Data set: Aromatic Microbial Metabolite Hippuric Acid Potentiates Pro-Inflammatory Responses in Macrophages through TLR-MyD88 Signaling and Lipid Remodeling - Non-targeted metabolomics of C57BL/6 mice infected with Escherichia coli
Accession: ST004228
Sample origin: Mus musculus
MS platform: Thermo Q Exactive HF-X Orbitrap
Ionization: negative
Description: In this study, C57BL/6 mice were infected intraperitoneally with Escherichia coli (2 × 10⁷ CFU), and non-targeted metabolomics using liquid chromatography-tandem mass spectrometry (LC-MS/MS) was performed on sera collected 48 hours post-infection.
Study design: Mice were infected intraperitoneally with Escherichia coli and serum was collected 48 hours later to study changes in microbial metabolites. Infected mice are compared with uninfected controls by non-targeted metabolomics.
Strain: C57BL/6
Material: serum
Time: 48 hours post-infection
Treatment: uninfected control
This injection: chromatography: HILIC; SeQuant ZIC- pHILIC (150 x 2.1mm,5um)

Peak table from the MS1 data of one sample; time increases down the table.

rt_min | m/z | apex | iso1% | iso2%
16.10 | 68.0907 | 6.6e5 | - | -
16.10 | 864.7190 | 6.2e5 | - | -
16.10 | 270.9426 | 6.0e5 | - | -
16.10 | 758.7549 | 5.5e5 | - | -
16.10 | 110.2163 | 5.2e5 | - | -
16.10 | 586.2984 | 5.2e5 | - | -
16.10 | 208.9542 | 5.0e5 | - | -
16.10 | 803.0711 | 4.0e5 | - | -
16.10 | 153.2009 | 3.9e5 | - | -
16.10 | 185.9760 | 3.8e5 | - | -
16.10 | 714.0913 | 3.8e5 | - | -
16.10 | 754.4185 | 3.7e5 | - | -
16.10 | 325.9041 | 3.1e5 | - | -
16.10 | 257.9223 | 2.9e5 | - | -
16.11 | 426.8497 | 4.5e6 | - | -
16.11 | 930.6920 | 3.9e6 | 12 | -
16.11 | 771.7446 | 3.7e6 | 16 | -
16.11 | 446.8462 | 3.2e6 | - | -
16.11 | 295.4053 | 3.0e6 | - | -
16.11 | 124.0015 | 2.7e6 | - | -
16.11 | 791.7408 | 2.5e6 | - | -
16.11 | 580.3132 | 2.1e6 | 55 | -
16.11 | 585.7967 | 2.0e6 | - | -
16.11 | 100.2181 | 1.8e6 | - | -
16.11 | 420.8647 | 1.8e6 | - | -
16.11 | 246.9425 | 1.7e6 | - | -
16.11 | 719.2638 | 1.5e6 | 63 | -
16.11 | 100.2192 | 1.5e6 | - | -
16.11 | 83.7258 | 1.3e6 | - | -
16.11 | 73.7275 | 1.3e6 | - | -
16.11 | 605.7934 | 1.3e6 | - | -
16.11 | 389.8774 | 1.3e6 | - | -
16.11 | 686.2777 | 1.2e6 | - | -
16.11 | 287.8995 | 1.2e6 | - | -
16.11 | 691.7615 | 1.1e6 | - | -
16.11 | 772.2469 | 1.0e6 | 58 | -
16.11 | 642.7789 | 1.0e6 | - | -
16.11 | 877.7088 | 9.8e5 | - | -
16.11 | 303.9091 | 9.6e5 | - | -
16.11 | 454.3523 | 9.0e5 | 85 | -
16.11 | 68.0901 | 9.0e5 | - | -
16.11 | 256.9270 | 8.4e5 | - | -
16.11 | 86.9725 | 8.4e5 | - | -
16.11 | 86.9733 | 7.4e5 | - | -
16.11 | 427.3516 | 6.7e5 | - | -
16.11 | 91.9725 | 5.6e5 | - | -
16.11 | 764.7404 | 5.2e5 | - | -
16.11 | 110.2175 | 5.1e5 | - | -
16.11 | 950.6870 | 4.7e5 | - | -
16.11 | 167.9914 | 4.4e5 | - | -
16.11 | 404.8699 | 4.0e5 | - | -
16.11 | 402.8837 | 3.7e5 | - | -
16.11 | 126.7108 | 3.6e5 | - | -
16.11 | 153.2026 | 3.6e5 | - | -
16.11 | 416.8996 | 3.1e5 | - | -
16.13 | 356.9043 | 4.2e6 | 10 | -
16.13 | 202.9527 | 3.5e6 | - | -
16.13 | 654.7892 | 2.8e6 | - | -
16.13 | 250.9399 | 1.9e6 | - | -
16.13 | 298.9056 | 1.8e6 | - | -
16.13 | 83.7250 | 1.6e6 | - | -
16.13 | 844.7233 | 1.4e6 | - | -
16.13 | 601.8063 | 1.1e6 | - | -
16.13 | 760.7542 | 8.0e5 | - | -
16.13 | 908.7088 | 7.3e5 | - | -
16.13 | 532.8144 | 6.8e5 | - | -
16.13 | 315.4017 | 6.5e5 | - | -
16.13 | 873.3788 | 6.5e5 | - | -
16.13 | 67.2319 | 6.2e5 | - | -
16.13 | 655.2904 | 6.2e5 | - | -
16.13 | 67.2325 | 6.0e5 | - | -
16.13 | 162.9764 | 5.2e5 | - | -
16.13 | 82.9745 | 5.1e5 | - | -
16.13 | 736.0841 | 4.2e5 | - | -
16.13 | 145.9818 | 3.0e5 | - | -
16.13 | 163.5674 | 2.6e5 | - | -
16.15 | 552.8111 | 1.3e6 | - | -
16.15 | 294.8955 | 1.2e6 | - | -
16.15 | 188.9449 | 1.1e6 | - | -
16.15 | 739.2606 | 9.3e5 | - | -
16.15 | 431.8684 | 6.5e5 | - | -
16.15 | 797.7261 | 5.4e5 | - | -
16.15 | 162.9440 | 5.1e5 | - | -
16.15 | 627.7880 | 4.6e5 | - | -
16.15 | 341.3834 | 4.5e5 | - | -
16.15 | 228.9611 | 3.9e5 | - | -
16.15 | 122.9565 | 3.5e5 | - | -
16.15 | 162.9515 | 3.3e5 | - | -
16.15 | 164.9780 | 3.2e5 | - | -
16.15 | 122.9790 | 2.9e5 | - | -
16.17 | 189.9427 | 4.0e6 | - | -
16.17 | 658.7757 | 9.3e5 | - | -
16.17 | 207.9534 | 5.0e5 | - | -
16.17 | 534.8159 | 3.6e5 | - | -
16.17 | 162.9716 | 3.2e5 | - | -
16.17 | 228.9530 | 2.8e5 | - | -
16.17 | 229.9438 | 2.5e5 | - | -
16.19 | 726.7493 | 9.1e5 | - | -
16.19 | 294.8960 | 8.5e5 | - | -
16.19 | 102.9898 | 8.3e5 | - | -
16.19 | 228.9425 | 5.6e5 | - | -
16.19 | 162.9658 | 5.3e5 | - | -
16.19 | 376.8687 | 4.7e5 | - | -
16.19 | 568.8333 | 4.6e5 | - | -
16.19 | 468.8415 | 4.3e5 | - | -
16.19 | 280.8951 | 3.9e5 | - | -
16.19 | 290.9325 | 2.4e5 | - | -
16.21 | 146.9797 | 7.4e5 | - | -
16.21 | 779.7317 | 5.3e5 | - | -
16.21 | 180.9262 | 3.8e5 | - | -
16.21 | 674.2678 | 3.5e5 | - | -
16.21 | 579.8239 | 3.0e5 | - | -
16.21 | 84.9907 | 2.9e5 | - | -
16.23 | 182.9313 | 3.0e6 | - | -
16.23 | 620.7843 | 1.6e6 | 29 | -
16.23 | 673.7667 | 1.3e6 | - | -
16.23 | 302.8907 | 1.2e6 | - | -
16.23 | 567.8017 | 1.1e6 | - | -
16.23 | 640.7805 | 1.1e6 | - | -
16.23 | 166.9532 | 5.7e5 | - | -
16.23 | 799.7280 | 3.4e5 | - | -
16.23 | 162.9669 | 3.4e5 | - | -
16.24 | 522.8066 | 3.4e6 | - | -
16.24 | 628.7714 | 2.3e6 | - | -
16.24 | 587.7985 | 1.4e6 | - | -
16.24 | 461.8376 | 1.3e6 | - | -
16.24 | 693.7630 | 8.1e5 | 34 | -
16.24 | 409.3568 | 7.5e5 | 66 | -
16.24 | 840.7006 | 7.3e5 | - | -
16.24 | 376.3707 | 5.4e5 | - | -
16.24 | 746.7456 | 5.2e5 | - | -
16.24 | 342.8833 | 3.8e5 | - | -
16.24 | 662.7756 | 3.5e5 | - | -
16.24 | 529.8104 | 3.4e5 | - | -
16.24 | 486.8160 | 3.0e5 | - | -
16.24 | 552.7882 | 3.0e5 | - | -
16.26 | 562.7993 | 1.6e6 | - | -
16.26 | 280.9211 | 9.8e5 | - | -
16.26 | 734.7363 | 8.8e5 | - | -
16.26 | 500.8246 | 8.8e5 | - | -
16.26 | 122.9710 | 7.2e5 | - | -
16.26 | 356.3746 | 7.1e5 | 54 | -
16.26 | 401.8509 | 6.8e5 | - | -
16.26 | 434.8368 | 6.1e5 | - | -
16.26 | 595.7858 | 5.9e5 | - | -
16.26 | 487.8190 | 5.8e5 | - | -
16.26 | 454.8332 | 5.7e5 | - | -
16.26 | 394.8601 | 3.0e5 | - | -
16.26 | 668.7640 | 3.0e5 | - | -
16.26 | 180.9582 | 2.4e5 | - | -
16.28 | 284.8985 | 9.4e5 | - | -
16.28 | 383.8564 | 7.4e5 | - | -
16.28 | 381.8545 | 6.4e5 | - | -
16.28 | 372.8782 | 6.2e5 | - | -
16.28 | 446.8236 | 5.9e5 | - | -
16.28 | 681.7537 | 4.8e5 | - | -
16.28 | 575.7891 | 3.1e5 | - | -
16.28 | 701.7501 | 2.8e5 | - | -
16.28 | 314.8798 | 2.5e5 | - | -
16.28 | 462.8202 | 2.3e5 | - | -
16.30 | 156.9460 | 4.0e6 | - | -
16.30 | 139.9755 | 2.2e6 | - | -
16.30 | 288.8958 | 1.3e6 | - | -
16.30 | 363.8600 | 1.2e6 | 27 | -
16.30 | 78.9590 | 9.1e5 | - | -
16.30 | 538.7808 | 7.6e5 | - | -
16.30 | 380.8516 | 6.2e5 | - | -
16.30 | 266.9138 | 5.3e5 | - | -
16.30 | 122.9702 | 4.0e5 | - | -
16.30 | 328.8882 | 3.6e5 | - | -
16.30 | 636.7581 | 3.2e5 | - | -
16.32 | 121.0294 | 1.5e6 | - | -
16.32 | 472.8086 | 1.1e6 | - | -
16.32 | 222.9239 | 6.5e5 | - | -
16.32 | 180.9322 | 4.8e5 | - | -
16.32 | 578.7734 | 4.8e5 | - | -
16.32 | 644.7458 | 4.8e5 | - | -
16.32 | 434.8137 | 3.5e5 | - | -
16.32 | 409.8378 | 2.6e5 | - | -
16.32 | 603.7723 | 2.4e5 | - | -
16.34 | 366.8441 | 3.1e6 | 4 | 13
16.34 | 432.8160 | 2.8e6 | - | -
16.34 | 138.0197 | 2.5e6 | - | -
16.34 | 244.9317 | 7.3e5 | - | -
16.34 | 424.8293 | 7.0e5 | 16 | -
16.34 | 340.8589 | 5.8e5 | - | -
16.34 | 516.7986 | 3.1e5 | - | -
16.34 | 442.8239 | 3.0e5 | - | -
16.36 | 326.8517 | 4.3e6 | 4 | 12
16.36 | 200.9420 | 2.0e6 | - | -
16.36 | 274.8872 | 1.3e6 | - | -
16.36 | 161.9575 | 1.1e6 | - | -
16.36 | 371.8467 | 3.5e5 | - | -
16.36 | 660.7196 | 3.5e5 | - | -
16.36 | 379.8339 | 2.7e5 | - | -
16.36 | 462.7976 | 2.5e5 | - | -
16.38 | 72.9697 | 3.7e6 | - | -
16.38 | 198.9053 | 2.1e6 | - | -
16.38 | 86.9747 | 2.0e6 | - | -
16.38 | 156.9519 | 9.6e5 | - | -
